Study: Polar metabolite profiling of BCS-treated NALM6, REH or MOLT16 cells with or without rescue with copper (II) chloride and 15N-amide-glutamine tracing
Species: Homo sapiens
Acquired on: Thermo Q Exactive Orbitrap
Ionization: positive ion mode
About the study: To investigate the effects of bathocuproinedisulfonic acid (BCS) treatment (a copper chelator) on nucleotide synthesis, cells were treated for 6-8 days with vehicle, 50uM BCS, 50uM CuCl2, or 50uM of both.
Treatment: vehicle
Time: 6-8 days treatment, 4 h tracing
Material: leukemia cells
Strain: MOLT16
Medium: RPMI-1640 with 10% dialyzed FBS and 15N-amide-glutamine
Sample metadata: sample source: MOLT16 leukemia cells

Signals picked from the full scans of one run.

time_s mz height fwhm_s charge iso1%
599 172.072 1.3e5 26 - -
599 168.113 1.1e5 19 - -
599 318.079 8.9e4 10 - -
599 189.087 8.6e4 19 - -
600 149.082 7.8e5 22 - -
600 118.079 6.1e5 24 - -
600 602.156 5.2e5 9 - -
600 420.331 4.4e5 13 - -
600 369.052 3.9e5 13 - -
600 110.071 3.2e5 37 - -
600 155.129 1.7e5 46 - -
600 197.093 1.3e5 22 - -
600 220.119 1.2e5 43 - -
600 276.195 9.7e4 10 - -
600 123.092 8.4e4 13 - -
602 99.055 7.4e5 7 - -
602 294.100 7.3e5 10 1 17
602 280.135 6.0e5 21 - -
602 196.061 4.7e5 12 - -
602 139.123 4.2e5 10 - -
602 214.071 3.6e5 22 - -
602 321.044 3.6e5 10 - -
602 277.149 3.5e5 12 - -
602 292.113 3.5e5 15 - -
602 72.044 3.0e5 9 - -
602 239.148 2.9e5 16 - -
602 350.087 2.6e5 15 - -
602 721.503 2.5e5 16 - -
602 431.073 2.3e5 9 - -
602 279.081 2.3e5 13 - -
602 256.093 2.2e5 13 - -
602 157.080 1.8e5 62 - -
602 202.181 1.7e5 12 - -
602 262.074 1.5e5 10 - -
602 277.054 1.5e5 16 - -
602 394.077 1.4e5 22 - -
602 301.052 1.4e5 12 - -
602 448.047 1.3e5 9 - -
602 183.124 1.2e5 12 - -
602 181.061 1.2e5 13 - -
602 128.071 9.8e4 35 - -
602 124.064 9.4e4 9 - -
602 146.093 8.5e4 10 - -
603 166.063 6.1e5 22 - -
603 457.303 1.9e5 13 - -
603 216.087 1.9e5 22 - -
603 285.093 1.7e5 47 - -
603 259.112 1.6e5 19 - -
603 180.066 1.4e5 18 - -
603 160.134 1.3e5 15 - -
604 171.124 1.3e5 19 - -
606 302.086 6.4e5 9 - -
606 245.112 5.7e5 16 - -
606 244.190 5.6e5 22 - -
606 251.095 5.4e5 13 - -
606 296.130 5.2e5 15 - -
606 321.053 4.5e5 16 - -
606 162.055 3.4e5 19 - -
606 173.202 3.4e5 19 - -
606 289.102 3.0e5 21 - -
606 444.378 2.7e5 16 - -
606 166.015 2.4e5 16 - -
606 189.196 2.2e5 40 - -
606 190.050 1.9e5 22 - -
606 760.577 1.6e5 19 - -
606 292.102 1.4e5 16 - -
606 187.024 1.4e5 12 - -
606 170.118 1.4e5 13 - -
606 309.226 1.4e5 28 - -
606 393.101 1.4e5 21 - -
606 421.334 1.4e5 27 - -
606 190.108 1.3e5 41 - -
606 166.090 1.1e5 12 - -
607 103.087 9.7e5 19 - -
607 85.076 9.1e5 7 - -
607 192.087 3.7e5 9 - -
607 135.081 3.1e5 27 - -
607 136.087 2.3e5 25 - -
607 90.091 1.7e5 10 - -
607 273.119 1.2e5 15 - -
607 199.145 1.2e5 25 - -
607 109.076 1.1e5 9 - -
607 99.092 1.1e5 18 - -
609 104.071 7.5e5 12 - -
609 185.092 5.3e5 24 - -
609 100.112 5.2e5 13 - -
609 113.108 4.0e5 13 - -
609 147.077 3.1e5 15 - -
609 166.084 2.8e5 15 - -
609 195.123 2.4e5 19 - -
609 172.133 2.2e5 15 - -
609 133.080 2.1e5 52 - -
609 237.108 1.9e5 10 - -
609 131.118 1.4e5 12 - -
609 132.102 1.3e5 7 - -
609 157.061 1.3e5 15 - -
609 158.165 1.2e5 7 - -
609 215.103 1.2e5 15 - -
610 72.044 5.7e5 13 - -
610 104.107 5.2e5 10 - -
610 166.128 2.1e5 13 - -
610 115.123 1.7e5 10 - -
610 149.058 1.2e5 13 - -
610 135.048 1.1e5 18 - -
610 118.050 1.1e5 10 - -
613 630.068 6.5e5 6 1 38
613 366.083 2.8e5 18 - -
613 773.146 2.1e5 4 - -
613 157.080 1.2e5 44 - -
613 130.086 8.9e4 13 - -
613 228.232 8.0e4 9 - -
615 167.068 9.3e5 15 - -
615 177.087 7.6e5 18 - -
615 138.055 7.5e5 12 - -
615 384.093 4.6e5 18 - -
615 205.082 4.4e5 21 - -
615 431.091 4.0e5 7 - -
615 305.097 3.9e5 16 - -
615 277.115 3.7e5 6 - -
615 144.982 3.4e5 19 - -
615 429.058 3.4e5 13 - -
615 415.079 3.1e5 10 - -
615 287.086 3.0e5 13 - -
615 352.098 2.5e5 7 - -
615 262.102 2.0e5 15 - -
615 238.092 2.0e5 38 - -
615 487.140 1.9e5 21 - -
615 295.084 1.8e5 22 - -
615 652.051 1.6e5 13 - -
615 276.118 1.6e5 10 - -
615 317.096 1.4e5 12 - -
615 615.151 1.4e5 13 - -
615 138.091 1.2e5 13 - -
616 153.077 8.1e5 12 - -
616 99.055 6.3e5 10 - -
616 149.082 6.3e5 18 - -
616 114.066 5.2e5 10 - -
616 111.067 4.1e5 12 - -
616 72.068 3.9e5 22 - -
616 99.068 3.8e5 18 - -
616 98.068 2.7e5 9 - -
616 96.056 2.4e5 16 - -
616 149.095 1.6e5 7 - -
616 109.063 1.3e5 13 - -
618 83.060 1.0e6 19 - -
618 139.074 8.6e5 10 - -
618 123.079 7.1e5 19 - -
618 97.064 5.1e5 18 - -
618 96.068 1.9e5 18 - -
619 218.066 3.4e5 10 - -
619 365.117 2.9e5 16 - -
619 202.071 1.8e5 43 - -
619 174.076 1.4e5 22 - -
621 157.013 6.9e5 9 - -
621 449.103 4.3e5 9 1 27
621 410.072 4.2e5 15 - -
621 129.018 4.0e5 10 - -
621 433.038 3.6e5 10 - -
621 379.097 3.5e5 9 - -
621 135.081 2.8e5 10 - -
621 200.056 2.5e5 12 - -
621 301.065 2.4e5 10 - -
621 309.092 2.1e5 25 - -
621 190.071 2.0e5 12 - -
621 256.030 1.6e5 7 - -
621 406.096 1.5e5 12 - -
621 168.066 1.4e5 31 - -
621 224.055 1.3e5 13 - -
621 233.065 1.3e5 7 - -
622 131.034 7.0e5 18 - -
624 133.061 1.0e6 6 - -
624 303.081 9.8e5 9 - -
624 340.086 9.8e5 9 - -
624 146.045 9.8e5 9 - -
624 206.066 9.7e5 7 - -
624 132.066 9.4e5 6 - -
624 266.086 9.2e5 9 - -
624 307.076 9.1e5 7 - -
624 156.029 9.0e5 9 - -
624 319.076 8.8e5 9 - -
624 128.034 8.0e5 16 - -
624 190.035 8.0e5 10 - -
624 236.076 7.9e5 10 - -
624 112.039 7.8e5 31 - -
624 171.113 7.6e5 10 - -
624 249.108 6.7e5 6 - -
624 338.118 6.5e5 9 - -
624 324.091 6.4e5 10 - -
624 308.097 6.0e5 9 - -
624 173.056 5.9e5 7 - -
624 209.077 5.8e5 6 - -
624 234.060 5.7e5 9 - -
624 273.071 5.6e5 16 - -
624 258.060 5.5e5 9 - -
624 247.055 5.5e5 6 - -
624 344.057 5.4e5 18 - -
624 260.076 5.4e5 10 - -
624 249.045 5.2e5 10 - -
624 221.077 5.2e5 10 - -
624 185.056 5.0e5 6 - -
